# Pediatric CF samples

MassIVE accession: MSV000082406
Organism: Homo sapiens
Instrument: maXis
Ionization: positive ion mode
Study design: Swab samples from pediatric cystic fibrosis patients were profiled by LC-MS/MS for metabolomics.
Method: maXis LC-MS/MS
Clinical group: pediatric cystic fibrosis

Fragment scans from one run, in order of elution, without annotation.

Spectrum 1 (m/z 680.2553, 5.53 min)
++++, above 70% of base peak: 353.0990. ++, 10-30%: 365.1351, 337.1026. +, below 10%: 354.1017, 338.1073, 366.1358.

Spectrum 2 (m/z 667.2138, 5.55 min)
++++, above 70% of base peak: 353.0981. +++, 30-70%: 337.1036. ++, 10-30%: 354.1015. +, below 10%: 609.2507, 338.1075, 355.1012, 227.1411, 549.2341, 489.2080.

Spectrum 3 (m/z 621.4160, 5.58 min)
++++, above 70% of base peak: 621.4169. ++, 10-30%: 337.0996, 353.0963. +, below 10%: 365.1398, 354.1045, 306.8526, 430.0726, 305.2048, 169.0821, 299.1451, 341.0953, 265.1473, 292.2156, 227.1262, 415.9672, 133.1033, 165.0842, 149.0971.

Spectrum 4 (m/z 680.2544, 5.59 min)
++++, above 70% of base peak: 365.1345. +++, 30-70%: 337.1036. ++, 10-30%: 366.1411. +, below 10%: 338.1072, 353.0968, 367.1413, 339.1164, 233.1502, 368.1193, 622.3444.

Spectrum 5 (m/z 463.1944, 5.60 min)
++++, above 70% of base peak: 463.1918. +++, 30-70%: 347.1106. ++, 10-30%: 233.0739, 269.0695, 247.1244, 243.0889. +, below 10%: 291.1756, 382.9857, 415.0308, 137.0603, 213.0846, 289.0837, 149.1140, 121.0637, 184.0786, 149.0649, 461.2764, 165.0254.

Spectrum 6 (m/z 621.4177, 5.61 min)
++++, above 70% of base peak: 621.4155. ++, 10-30%: 337.1046, 353.0905, 365.1368. +, below 10%: 338.1040, 195.0975, 307.1902, 261.1073, 505.1602, 619.4013, 95.0876, 308.1613, 489.4432, 181.0494, 410.1152, 618.3240, 446.5478, 619.2560.

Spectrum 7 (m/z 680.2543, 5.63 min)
++++, above 70% of base peak: 365.1336, 353.0986. +++, 30-70%: 337.1032. ++, 10-30%: 366.1388. +, below 10%: 338.1074, 335.2179, 369.0845, 354.1054, 337.1927, 367.1442, 365.0222, 677.3804, 223.0993, 333.1711.

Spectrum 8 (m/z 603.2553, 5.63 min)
++++, above 70% of base peak: 365.1353. +++, 30-70%: 261.1103. ++, 10-30%: 366.1397, 117.0935, 353.1147. +, below 10%: 293.2076, 337.0981, 275.1050, 289.1507, 335.2187, 367.1368, 357.1862, 395.6552, 180.9071, 226.9517, 295.0655, 420.8851, 303.0570.

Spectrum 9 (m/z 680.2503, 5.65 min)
++++, above 70% of base peak: 365.1355. +++, 30-70%: 337.1021, 353.0997. ++, 10-30%: 366.1386, 338.1054. +, below 10%: 335.2199, 367.1115, 395.6630, 526.4672.

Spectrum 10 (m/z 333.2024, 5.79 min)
++++, above 70% of base peak: 149.0583. +++, 30-70%: 105.0333. ++, 10-30%: 150.0628. +, below 10%: 93.0725, 178.9996, 106.0394, 137.1262, 276.8511, 288.0327, 77.0395, 153.0421, 279.2215, 197.0077, 210.1098, 141.0698, 315.2526, 146.9915, 129.0715.

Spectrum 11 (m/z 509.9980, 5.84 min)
++++, above 70% of base peak: 261.1084. ++, 10-30%: 262.1146, 395.4867, 489.4998, 265.1754. +, below 10%: 354.0816, 175.1454, 449.0220, 205.1183, 173.0969, 423.0590, 265.1371, 143.0873, 86.0942, 281.0306, 270.1321, 125.0748, 209.1123.

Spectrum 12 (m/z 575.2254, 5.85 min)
++++, above 70% of base peak: 337.1031. +++, 30-70%: 365.1320, 261.1082, 338.1032. +, below 10%: 262.1111, 233.0753, 337.2192, 461.2525, 366.1331, 355.2146, 245.1385, 247.0867, 283.1704, 333.2217, 149.0613, 337.0681, 181.0357, 153.0916.

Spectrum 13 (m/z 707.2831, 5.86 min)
++++, above 70% of base peak: 365.1341. ++, 10-30%: 366.1362, 337.1034. +, below 10%: 367.1140, 690.3643, 403.2482, 351.1711, 390.2272, 376.0690, 392.1397, 457.1995, 395.1413, 184.0775, 526.0727, 395.2504, 554.0605, 558.0653, 389.2265.

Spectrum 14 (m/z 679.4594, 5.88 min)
++++, above 70% of base peak: 365.1345. +++, 30-70%: 679.4608, 337.1017. ++, 10-30%: 366.1363. +, below 10%: 338.1072, 335.0905, 243.0946.

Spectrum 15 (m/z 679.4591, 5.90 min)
++++, above 70% of base peak: 365.1357. +++, 30-70%: 337.1019, 679.4582. ++, 10-30%: 366.1385. +, below 10%: 338.1082, 367.1364, 243.0958, 335.0887, 365.1993, 677.4319, 137.0666, 149.0592.

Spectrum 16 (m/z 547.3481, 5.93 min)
++++, above 70% of base peak: 337.1023. ++, 10-30%: 233.0751, 338.1084. +, below 10%: 189.1118, 97.1034, 107.0848, 227.1305, 545.3426, 369.2277, 261.1054, 277.1804, 451.0865, 339.1085, 407.0333, 105.0354, 193.1279, 223.1411, 511.2153.

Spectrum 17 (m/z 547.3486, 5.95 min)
++++, above 70% of base peak: 337.1024. ++, 10-30%: 307.0938, 338.1075, 233.0768, 545.3512. +, below 10%: 277.1750, 249.1909, 199.1433, 261.1071, 125.1024, 308.0893, 431.2779, 181.0461, 213.0611, 386.1306, 216.9969, 97.0997, 324.0714.

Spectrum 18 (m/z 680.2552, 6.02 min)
++++, above 70% of base peak: 365.1346. +++, 30-70%: 337.1023. ++, 10-30%: 366.1369, 338.1046. +, below 10%: 365.1902, 678.4526.

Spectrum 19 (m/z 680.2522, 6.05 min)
++++, above 70% of base peak: 365.1348, 337.1034. ++, 10-30%: 366.1387, 338.1065, 217.0453. +, below 10%: 369.0964, 677.4493, 333.2054, 366.1010, 335.2154, 339.1138, 243.0962, 461.1424, 149.0641, 493.2354, 678.4302.

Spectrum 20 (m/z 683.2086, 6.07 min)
++++, above 70% of base peak: 337.1031. ++, 10-30%: 217.0457, 338.1057, 366.1367, 369.0932, 365.1362. +, below 10%: 366.1027, 149.0571, 341.1880, 681.3474, 335.2159, 369.2252, 367.1384, 218.0530, 472.1029, 339.1128, 339.1751, 140.0630.

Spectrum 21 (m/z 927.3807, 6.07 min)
++++, above 70% of base peak: 927.3848. +++, 30-70%: 923.0179. ++, 10-30%: 924.0181, 867.3677. +, below 10%: 613.2865, 925.0076, 337.1021, 365.1275, 807.3530, 336.7036, 183.0976, 135.0813, 233.0794, 289.1456, 871.4041, 461.2242, 379.1189, 309.2129.

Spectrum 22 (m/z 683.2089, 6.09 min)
++++, above 70% of base peak: 337.1030. +++, 30-70%: 365.1333, 366.1402, 338.1045, 437.1920, 217.0467. ++, 10-30%: 369.0946, 365.0984, 681.3417, 438.1901, 679.4557, 366.1010. +, below 10%: 367.1294, 267.1567, 272.0930, 133.0832, 311.0634, 142.0802.

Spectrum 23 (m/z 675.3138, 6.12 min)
++++, above 70% of base peak: 437.1909. +++, 30-70%: 365.1360, 337.1048. ++, 10-30%: 438.1987. +, below 10%: 163.0751, 439.1973, 366.1399, 272.1564, 227.1245, 149.0559, 383.1082, 528.0955, 332.1429, 490.2519, 185.1224, 121.0898, 169.0215, 453.2484.

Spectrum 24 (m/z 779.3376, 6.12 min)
++++, above 70% of base peak: 437.1929. ++, 10-30%: 438.1918, 365.1345, 365.0895. +, below 10%: 439.2353, 402.2478, 255.1259, 227.1399, 135.0721, 564.0192, 491.2636, 537.2683, 211.0915, 234.0784, 416.2394, 111.0776, 338.1097, 169.0868.

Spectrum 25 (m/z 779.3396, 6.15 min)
++++, above 70% of base peak: 437.1916. ++, 10-30%: 438.1935, 318.2957, 568.8873, 261.1160, 428.1427, 379.1509, 366.1381, 181.0666, 337.1249, 777.4423. +, below 10%: 180.9017, 401.0277, 183.0938, 589.0565, 367.1823, 381.1319, 717.0402.

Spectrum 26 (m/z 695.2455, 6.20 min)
++++, above 70% of base peak: 381.1294. +++, 30-70%: 337.1017. ++, 10-30%: 382.1332. +, below 10%: 338.1044, 383.1344, 339.1055, 336.2217.

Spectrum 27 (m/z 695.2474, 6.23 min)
++++, above 70% of base peak: 381.1306. ++, 10-30%: 382.1325, 337.1061. +, below 10%: 383.1444, 365.1275, 335.2121.

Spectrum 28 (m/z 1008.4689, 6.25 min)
++++, above 70% of base peak: 511.2669, 332.2057, 571.2877. +++, 30-70%: 451.2532, 572.2946, 631.3112, 391.2378, 331.2120, 167.0873, 381.1327, 1008.4658, 931.4252, 231.1174, 513.2772, 811.3687, 752.3422, 567.3378, 589.2984.

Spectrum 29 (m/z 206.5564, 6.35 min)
++++, above 70% of base peak: 197.0108, 105.0337. +++, 30-70%: 179.0028, 160.9899. ++, 10-30%: 198.0153, 199.0435, 200.0177, 84.9614. +, below 10%: 120.9920, 147.0513, 137.0499, 139.0108, 180.0055, 177.0393, 202.0142, 186.0121, 142.0728, 163.0465.

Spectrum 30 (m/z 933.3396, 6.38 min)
++++, above 70% of base peak: 619.2230. +++, 30-70%: 620.2285. ++, 10-30%: 637.2340, 621.2252. +, below 10%: 638.2351, 669.3258, 469.0473, 639.2352.
